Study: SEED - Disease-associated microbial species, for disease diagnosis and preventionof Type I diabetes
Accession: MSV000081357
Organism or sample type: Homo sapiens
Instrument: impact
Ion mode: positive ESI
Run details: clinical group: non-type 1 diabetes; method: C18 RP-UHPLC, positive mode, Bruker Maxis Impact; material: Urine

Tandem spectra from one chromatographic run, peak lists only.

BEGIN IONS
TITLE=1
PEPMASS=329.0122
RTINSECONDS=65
98.9846 8
105.0342 18
116.9967 5
132.0458 7
134.0610 4
149.0592 100
152.0719 7
177.0246 4
178.0152 6
184.9716 5
185.0479 4
196.0281 8
198.0451 7
206.0090 7
224.0230 11
226.0354 3
231.0504 4
234.0595 5
242.0340 11
265.0319 4
END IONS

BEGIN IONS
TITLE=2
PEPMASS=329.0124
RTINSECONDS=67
98.9845 5
105.0333 35
115.0072 4
132.0455 10
142.0189 5
149.0598 100
178.0180 4
180.0339 5
187.1074 8
196.0274 9
198.0485 5
206.0106 8
215.0193 4
224.0236 10
231.0603 5
233.0681 5
241.0367 4
242.0322 14
245.0399 4
283.0561 4
END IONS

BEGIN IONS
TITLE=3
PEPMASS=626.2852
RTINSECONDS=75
70.0692 3
86.0618 5
116.0697 3
132.0460 5
171.0761 4
257.9836 3
258.0277 3
286.1405 13
337.1047 4
383.1929 11
393.9547 3
399.6723 4
420.9750 3
442.9546 3
448.1997 5
479.0036 5
484.2265 3
539.9986 3
540.2482 3
540.7444 3
541.0076 11
542.0118 4
559.0237 5
590.7680 3
622.0300 5
623.0294 100
624.0341 27
626.2834 9
END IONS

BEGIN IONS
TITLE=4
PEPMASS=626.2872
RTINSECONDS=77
70.0669 3
86.0624 4
116.0699 7
132.0443 6
286.1396 15
290.9207 3
337.1046 3
383.1939 11
399.6909 4
435.1913 3
448.2106 4
448.7050 5
456.9829 3
478.9901 4
483.7225 7
484.2166 5
540.2417 4
541.0071 6
553.2608 6
559.0160 4
591.2712 3
622.0305 6
623.0325 100
624.0372 37
626.2811 8
END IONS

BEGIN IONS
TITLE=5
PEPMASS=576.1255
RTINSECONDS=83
105.0331 15
174.0216 5
180.0643 10
192.0315 15
210.0423 25
211.0456 3
218.0108 14
228.0530 26
229.0563 2
236.0214 38
237.0244 5
254.0317 100
255.0345 10
272.0421 31
273.0455 2
327.0993 22
328.1028 5
345.1096 24
346.1134 4
353.0779 5
358.0566 5
371.0884 11
372.0929 2
383.0786 3
397.0684 37
398.0715 9
415.0790 94
416.0818 18
417.0838 3
453.0247 3
471.0361 3
510.0476 4
END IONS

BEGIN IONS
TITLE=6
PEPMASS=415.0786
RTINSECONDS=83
105.0336 47
118.0647 53
150.9825 12
174.0222 14
192.0318 59
200.9853 8
202.0457 13
208.0033 64
209.0078 9
210.0427 95
211.0464 9
218.0091 24
226.0148 30
228.0529 94
229.0535 10
230.0591 7
233.0779 15
236.0203 52
237.0714 51
238.0700 9
238.1036 11
239.0868 46
254.0318 100
255.0350 14
258.0075 7
268.0390 14
272.0431 52
276.0148 12
286.0496 27
325.0617 63
327.1000 16
343.0703 20
344.0753 7
345.1117 8
369.0928 10
415.0804 15
END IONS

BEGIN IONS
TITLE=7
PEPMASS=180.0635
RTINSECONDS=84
77.0389 16
95.0486 21
105.0338 100
106.0373 7
END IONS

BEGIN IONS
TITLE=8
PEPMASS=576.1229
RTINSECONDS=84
105.0325 16
174.0209 4
180.0636 11
192.0312 14
210.0413 25
218.0102 14
228.0521 25
229.0545 3
236.0204 40
237.0237 4
254.0310 100
255.0341 12
272.0415 32
273.0439 3
309.0876 3
327.0984 22
328.1016 5
345.1084 24
346.1120 4
353.0779 5
358.0568 5
371.0877 11
372.0933 3
383.0763 3
397.0668 41
398.0706 9
415.0773 96
416.0809 20
417.0816 4
453.0232 3
471.0347 3
510.0446 4
END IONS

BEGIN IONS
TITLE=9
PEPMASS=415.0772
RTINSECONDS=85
105.0330 49
118.0645 31
174.0194 21
180.0632 9
182.9670 11
192.0307 55
202.0441 22
208.0017 41
208.9995 7
210.0418 91
218.0090 16
226.0139 26
228.0517 76
229.0526 11
233.0768 9
236.0215 57
237.0697 50
238.0770 13
238.1061 13
239.0867 24
254.0304 100
255.0342 10
268.0402 9
272.0422 36
276.0140 11
286.0496 20
325.0603 49
326.0640 14
327.0982 14
343.0704 17
344.0679 7
345.1082 11
353.0744 8
369.1036 11
397.0695 9
415.0751 28
END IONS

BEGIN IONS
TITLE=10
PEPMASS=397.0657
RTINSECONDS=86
105.0329 13
144.0789 6
162.0219 4
174.0201 22
175.0221 2
180.0294 5
180.0634 2
192.0305 54
193.0345 5
198.0412 3
210.0408 100
211.0446 9
217.0927 3
218.0095 9
228.0510 83
229.0544 9
236.0203 25
237.0233 2
254.0301 59
255.0337 7
272.0399 15
309.9902 2
327.0969 5
345.1075 3
367.0076 2
END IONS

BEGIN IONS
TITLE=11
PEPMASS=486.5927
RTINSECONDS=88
95.0450 2
105.0317 100
106.0356 10
167.0312 3
180.0615 25
181.0639 2
202.0147 3
228.0471 6
236.0178 6
254.0302 9
264.0159 5
272.0406 6
282.0245 9
295.0961 3
308.1182 5
309.1278 2
309.9847 6
310.0520 3
311.0684 2
311.1367 2
324.0439 3
325.0598 3
327.9905 4
348.9940 6
367.0085 7
368.0133 3
383.0752 4
385.0118 3
425.0608 3
427.0416 4
435.0076 4
453.0209 39
454.0221 7
457.9976 3
471.0335 42
472.0353 7
END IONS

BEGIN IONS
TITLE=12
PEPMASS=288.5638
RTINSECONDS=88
77.0393 3
85.0643 3
95.0478 5
105.0321 100
106.0353 9
162.0206 7
163.0028 2
165.0208 3
174.0198 18
180.0303 9
180.0606 11
181.0157 4
183.0290 4
192.0302 49
193.0347 4
196.0248 2
196.0522 3
198.0392 5
199.0262 4
210.0403 78
211.0435 7
218.0087 4
224.0455 5
228.0510 56
229.0536 5
236.0199 10
246.0619 2
254.0305 20
272.0402 6
END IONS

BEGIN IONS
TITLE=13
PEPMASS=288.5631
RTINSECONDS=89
77.0386 4
95.0471 5
105.0320 100
106.0352 7
130.0465 2
144.0090 2
162.0183 7
163.0044 3
165.0191 3
174.0193 18
180.0295 9
180.0594 10
181.0128 4
183.0289 3
192.0295 46
193.0335 4
196.0233 2
196.0502 4
198.0393 6
199.0233 4
210.0400 76
211.0428 8
214.0332 3
218.0082 4
224.0468 5
228.0498 58
229.0539 4
236.0191 9
254.0288 19
255.0326 2
272.0403 5
END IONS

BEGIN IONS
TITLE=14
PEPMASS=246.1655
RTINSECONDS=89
85.0279 100
86.0318 5
105.0323 9
115.0508 2
117.0666 4
118.0622 12
142.0614 4
143.0703 5
144.0783 20
144.1002 10
145.0813 3
146.0568 35
147.0602 3
170.0581 7
180.0553 2
187.0925 5
188.0676 12
189.0698 2
192.0286 3
210.0370 7
228.0544 3
246.1640 7
END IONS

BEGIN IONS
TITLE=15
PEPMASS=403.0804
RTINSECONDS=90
105.0316 28
134.0586 2
162.0510 2
196.0235 5
202.0438 4
210.0378 3
214.0309 5
223.0901 5
224.0253 100
225.0271 10
225.0656 3
225.1047 4
226.0412 2
227.0855 3
228.0473 4
232.0419 4
236.0183 3
240.9983 3
254.0298 4
258.0209 4
259.0083 3
295.0995 6
300.0779 3
339.0886 3
344.0623 2
383.0746 3
END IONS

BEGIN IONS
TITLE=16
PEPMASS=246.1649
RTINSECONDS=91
83.0492 3
85.0274 100
86.0305 5
105.0312 11
118.0637 6
119.0654 2
129.0750 3
142.0616 3
143.0704 2
144.0776 15
144.0993 9
145.0833 4
146.0571 16
147.0624 4
170.0573 8
174.0210 3
185.0788 4
187.0929 8
188.0682 6
192.0293 3
210.0386 6
228.0517 4
END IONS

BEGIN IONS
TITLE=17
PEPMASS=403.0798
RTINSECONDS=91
105.0315 25
106.0357 2
129.0155 2
149.0554 2
162.0497 3
163.0737 2
192.0295 3
196.0223 2
202.0452 2
214.0332 6
223.0884 7
223.9856 2
224.0247 100
224.0896 2
225.0277 13
225.0677 2
225.1060 6
227.1265 3
228.0509 2
232.0420 3
240.9966 2
254.0280 4
258.0247 2
282.0226 3
295.0955 7
300.0788 3
344.0656 2
383.0731 4
END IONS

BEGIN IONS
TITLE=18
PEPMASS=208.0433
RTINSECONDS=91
77.0389 4
95.0488 3
105.0333 16
106.0631 2
116.0464 10
134.0578 17
144.0414 24
145.0439 3
148.0366 9
162.0515 100
163.0553 9
174.0189 4
174.9816 3
180.0295 3
181.0107 3
192.0299 8
198.0391 3
END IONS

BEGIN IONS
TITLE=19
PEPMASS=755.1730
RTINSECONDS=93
236.0184 5
254.0288 13
272.0390 5
327.0958 5
345.1060 5
371.0843 5
397.0640 38
398.0669 8
415.0740 100
416.0772 21
417.0784 4
END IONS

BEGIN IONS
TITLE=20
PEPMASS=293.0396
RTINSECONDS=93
84.0445 14
105.0316 19
114.0884 7
120.0788 76
121.0825 5
131.0461 6
146.0576 6
147.0421 5
162.0189 11
163.0049 6
166.0830 8
174.0200 29
180.0301 16
180.0568 36
181.0106 7
181.0605 5
183.0285 5
186.0856 8
192.0293 56
196.0236 7
196.0504 18
198.0429 5
199.0237 9
206.0354 11
210.0397 100
211.0442 8
214.0319 8
218.0082 5
224.0462 40
228.0486 72
229.0531 4
232.0950 6
236.0186 14
254.0287 40
255.0350 6
272.0397 14
END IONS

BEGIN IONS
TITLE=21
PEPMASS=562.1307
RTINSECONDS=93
105.0323 2
118.0633 4
293.1093 2
295.0970 32
296.1004 6
311.1187 10
329.1284 28
330.1312 9
331.1279 4
339.0858 42
340.0890 9
355.0840 3
381.0879 4
383.0755 100
384.0782 20
385.0811 2
399.0963 5
400.0981 2
401.0916 2
END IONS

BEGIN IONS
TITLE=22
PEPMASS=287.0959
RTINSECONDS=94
77.0384 3
85.0639 2
95.0473 6
105.0323 100
106.0353 7
162.0202 9
163.0050 3
165.0206 2
174.0192 21
180.0308 11
180.0615 9
181.0143 5
183.0306 3
192.0305 53
193.0340 4
198.0403 6
199.0235 4
210.0407 82
211.0443 5
214.0332 2
218.0093 3
228.0511 63
229.0551 5
236.0202 10
254.0307 24
272.0399 5
287.0974 4
END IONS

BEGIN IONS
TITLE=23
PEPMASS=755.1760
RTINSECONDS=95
236.0188 5
254.0299 15
272.0395 5
327.0963 4
345.1062 5
371.0862 5
397.0649 39
398.0683 8
415.0752 100
416.0781 21
417.0798 4
END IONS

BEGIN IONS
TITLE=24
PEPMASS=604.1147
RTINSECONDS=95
105.0321 8
180.0622 4
202.0438 6
210.0411 3
224.0259 19
228.0500 4
236.0202 11
246.0045 9
248.9780 3
254.0289 21
256.0418 3
261.0598 4
264.0138 38
265.0167 4
272.0369 5
282.0234 100
283.0269 10
284.0250 5
287.0953 10
300.0339 20
360.0717 4
381.0731 4
383.0766 4
399.0808 6
404.0988 3
415.0741 5
423.0458 3
424.0244 6
425.0598 51
425.2047 4
426.0617 12
427.0609 3
443.0694 56
444.0721 12
445.0786 3
481.0095 3
END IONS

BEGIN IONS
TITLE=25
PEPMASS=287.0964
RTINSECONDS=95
77.0383 4
85.0645 4
95.0477 6
105.0325 100
106.0368 5
123.0510 4
151.0464 9
152.0308 6
162.0200 9
163.0042 4
169.0571 7
174.0197 18
180.0313 7
180.0622 6
181.0149 5
183.0304 3
192.0308 41
193.0330 5
198.0410 7
199.0235 3
210.0406 74
211.0447 5
218.0074 2
228.0508 59
229.0548 5
236.0197 8
242.0753 5
254.0303 25
255.0318 2
270.0702 10
272.0399 5
287.0961 32
END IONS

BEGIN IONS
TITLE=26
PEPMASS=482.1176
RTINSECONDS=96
97.9905 5
105.0322 8
116.0004 4
130.0480 4
134.0114 3
142.0153 4
144.0798 4
160.0264 4
188.0354 4
192.0298 3
206.0451 9
210.0419 6
218.0463 4
224.0576 6
228.0539 3
236.0565 11
238.0323 3
254.0300 6
259.0724 41
260.0598 9
261.0604 3
264.0155 3
276.0116 3
277.0818 100
278.0812 13
281.0659 5
282.0283 3
287.0970 4
295.0968 10
296.0782 3
303.0615 8
312.0669 8
321.0723 4
339.0863 7
383.0784 8
438.1271 3
END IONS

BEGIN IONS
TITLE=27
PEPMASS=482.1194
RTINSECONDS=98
97.9905 6
105.0332 3
116.0011 6
130.0473 4
134.0103 5
142.0171 3
144.0786 6
160.0263 6
188.0373 4
192.0308 3
206.0465 9
210.0400 6
217.0942 5
218.0471 5
224.0567 6
236.0564 10
242.0432 2
248.0550 3
259.0730 54
260.0598 11
261.0605 2
265.1156 3
277.0830 100
278.0847 19
279.0787 2
281.0672 6
287.0968 4
294.0575 3
295.0958 10
303.0624 15
312.0658 13
321.0714 3
339.0843 4
385.0598 3
438.1285 3
482.1189 4
END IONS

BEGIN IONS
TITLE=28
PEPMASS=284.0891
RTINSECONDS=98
84.0436 10
91.0536 100
92.0568 6
97.9910 15
105.0322 7
116.0012 15
123.0516 14
124.0060 13
130.0487 21
134.0110 10
140.0018 5
142.0157 36
151.0470 21
152.0262 16
159.0413 10
160.0253 31
169.0571 14
178.0370 10
185.0226 15
188.0358 7
192.0303 8
203.0314 29
206.0468 17
210.0414 12
218.0472 15
221.0411 36
224.0575 14
228.0516 8
236.0569 26
238.0762 5
242.0709 13
259.0721 38
260.0561 13
270.0691 20
277.0829 60
278.0823 9
END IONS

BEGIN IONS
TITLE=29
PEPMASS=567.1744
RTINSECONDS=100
130.0489 3
142.0181 3
160.0266 4
192.0300 2
206.0476 4
210.0434 3
218.0462 2
224.0570 3
236.0581 3
245.0885 4
259.0742 41
260.0674 6
277.0845 100
278.0865 16
279.0858 3
281.0706 5
287.0989 3
294.0583 3
295.0965 7
303.0686 30
304.0774 4
305.0716 3
307.0853 3
309.0822 2
312.0693 16
321.0735 7
339.0892 3
344.1273 13
345.1201 3
395.1259 3
479.1929 7
523.1831 4
567.1752 11
END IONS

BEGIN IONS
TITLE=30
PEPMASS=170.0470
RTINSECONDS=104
56.9660 4
65.0414 3
67.9834 2
77.0418 3
84.9601 8
91.0546 100
92.0554 7
95.0611 3
96.0127 3
97.9918 6
105.0352 9
113.9859 2
121.9899 4
124.0072 14
127.9993 4
131.9960 2
140.0025 11
142.0176 32
143.0201 3
146.0140 3
153.0902 2
157.0272 2
158.0118 6
160.0276 32
168.0146 9
170.0475 2
END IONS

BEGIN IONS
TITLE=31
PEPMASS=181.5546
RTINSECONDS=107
56.9677 5
91.0549 100
92.0572 6
95.0498 3
97.9912 5
105.0348 14
106.0378 3
109.9918 2
116.0017 3
121.9940 3
124.0068 19
140.0021 13
141.0349 2
142.0175 34
143.0226 2
145.9888 2
146.0126 2
147.0442 2
157.0294 2
158.0124 13
160.0280 32
174.9844 5
176.0237 6
178.0374 7
END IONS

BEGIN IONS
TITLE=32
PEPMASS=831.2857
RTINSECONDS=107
259.0747 12
277.0854 37
278.0877 6
295.0962 2
303.0667 3
312.0703 3
321.0776 3
339.0865 2
344.1277 22
345.1247 5
362.1375 2
395.1274 4
435.1216 14
436.1246 2
462.1691 4
479.1952 18
480.1976 5
523.1868 17
524.1898 5
567.1765 100
568.1788 33
569.1797 6
END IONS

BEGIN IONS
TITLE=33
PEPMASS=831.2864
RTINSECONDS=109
259.0753 13
277.0852 37
278.0887 6
295.0937 3
303.0662 3
309.0835 2
312.0715 4
321.0750 2
344.1281 20
345.1263 4
395.1285 4
435.1210 15
436.1244 2
461.1852 3
462.1695 5
479.1959 17
480.1989 5
523.1860 18
524.1901 5
567.1759 100
568.1793 32
569.1823 6
END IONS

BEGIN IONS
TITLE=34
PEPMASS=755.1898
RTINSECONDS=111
259.0751 39
260.0762 5
277.0852 100
278.0884 15
279.0878 3
287.0995 5
295.0958 9
303.0630 4
312.0728 2
321.0755 16
322.0779 2
339.0856 28
340.0894 4
344.1276 27
345.0411 2
345.1256 6
362.1386 3
395.1277 5
435.1266 3
461.1834 3
462.1759 6
479.1960 21
480.1989 8
491.0799 22
492.0835 6
493.0782 2
505.1798 2
509.0895 19
510.0938 5
523.1878 19
524.1909 6
567.1766 87
568.1790 29
569.1794 5
END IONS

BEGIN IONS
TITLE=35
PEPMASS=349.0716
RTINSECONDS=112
97.9914 33
116.0017 34
134.0120 25
152.0227 11
159.0423 5
163.0066 9
177.0522 5
181.0156 18
188.0375 13
191.0369 9
199.0272 20
200.0348 8
201.0426 7
206.0495 29
209.0480 9
217.0388 11
218.0480 47
219.0522 6
224.0578 21
236.0579 69
237.0609 6
242.0492 5
242.0711 10
248.0585 8
254.0718 5
259.0750 60
260.0584 30
262.9914 6
275.0711 5
277.0854 100
278.0723 22
279.1171 6
280.9991 17
287.0988 24
288.1054 6
308.9674 8
END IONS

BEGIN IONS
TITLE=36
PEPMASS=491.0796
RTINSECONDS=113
97.9912 6
116.0021 7
130.0491 5
134.0119 4
188.0389 4
203.0339 3
206.0492 12
218.0466 7
221.0470 2
224.0588 8
236.0582 15
242.0532 3
248.0586 5
259.0747 51
260.0740 10
265.1201 2
277.0850 100
278.0868 15
279.0811 3
279.1204 3
281.0740 2
287.0991 31
288.1039 3
294.0642 3
295.0965 4
296.0793 2
303.0660 9
304.0490 3
309.0893 2
312.0694 8
321.0753 8
339.0866 9
491.0771 2
END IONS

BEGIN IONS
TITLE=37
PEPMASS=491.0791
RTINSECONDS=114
97.9921 7
116.0022 7
130.0491 3
134.0119 5
152.0243 3
188.0379 5
203.0339 3
206.0483 13
218.0480 6
221.0436 5
224.0587 10
225.0685 3
236.0585 12
237.0622 3
242.0540 3
248.0607 3
259.0755 54
260.0619 15
261.0627 3
276.0594 2
277.0847 100
278.0848 16
279.0773 3
281.0719 3
287.0997 30
288.1026 4
293.0783 2
295.0969 8
296.0830 3
303.0666 8
304.0577 2
312.0701 7
319.1331 2
321.0746 7
339.0876 7
END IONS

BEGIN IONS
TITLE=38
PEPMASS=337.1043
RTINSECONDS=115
91.0551 13
146.0583 11
148.0175 5
163.0269 9
172.0182 7
177.0425 8
189.0442 15
190.0281 5
214.0627 8
217.0397 5
222.0673 7
224.0508 6
232.0526 14
233.0689 5
236.0539 7
238.0666 9
242.0610 18
247.1011 7
250.0652 29
251.0732 13
263.0959 22
264.0752 6
267.0914 14
268.0766 100
269.0783 17
277.0911 8
279.0921 18
280.0745 5
281.1086 29
282.0540 10
289.0760 10
291.0921 58
292.0956 15
307.0877 20
335.0812 29
337.1050 30
END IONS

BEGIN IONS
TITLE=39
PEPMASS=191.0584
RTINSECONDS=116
56.9692 2
91.0543 100
92.0578 4
96.0147 2
97.9903 3
114.0211 3
115.9995 3
124.0069 16
135.0471 2
140.0002 12
142.0175 39
143.0206 3
147.0437 2
152.0256 2
156.0489 2
157.0272 3
158.0122 12
159.0432 2
160.0274 37
161.0357 3
162.0546 2
167.0115 4
170.0492 3
176.0219 7
178.0385 9
185.0230 7
END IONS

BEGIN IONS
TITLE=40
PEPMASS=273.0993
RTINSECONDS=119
91.0539 47
97.9920 11
107.0482 5
116.0014 21
124.0061 8
126.0432 5
130.0486 9
134.0114 11
142.0175 24
160.0278 35
178.0392 12
185.0239 13
198.9303 16
203.0352 12
205.0374 5
206.0471 6
207.0297 6
216.9401 20
218.0485 9
221.0444 18
234.9507 100
242.0684 7
252.9627 40
253.9617 6
255.1004 12
256.1078 5
259.0752 12
260.0605 9
END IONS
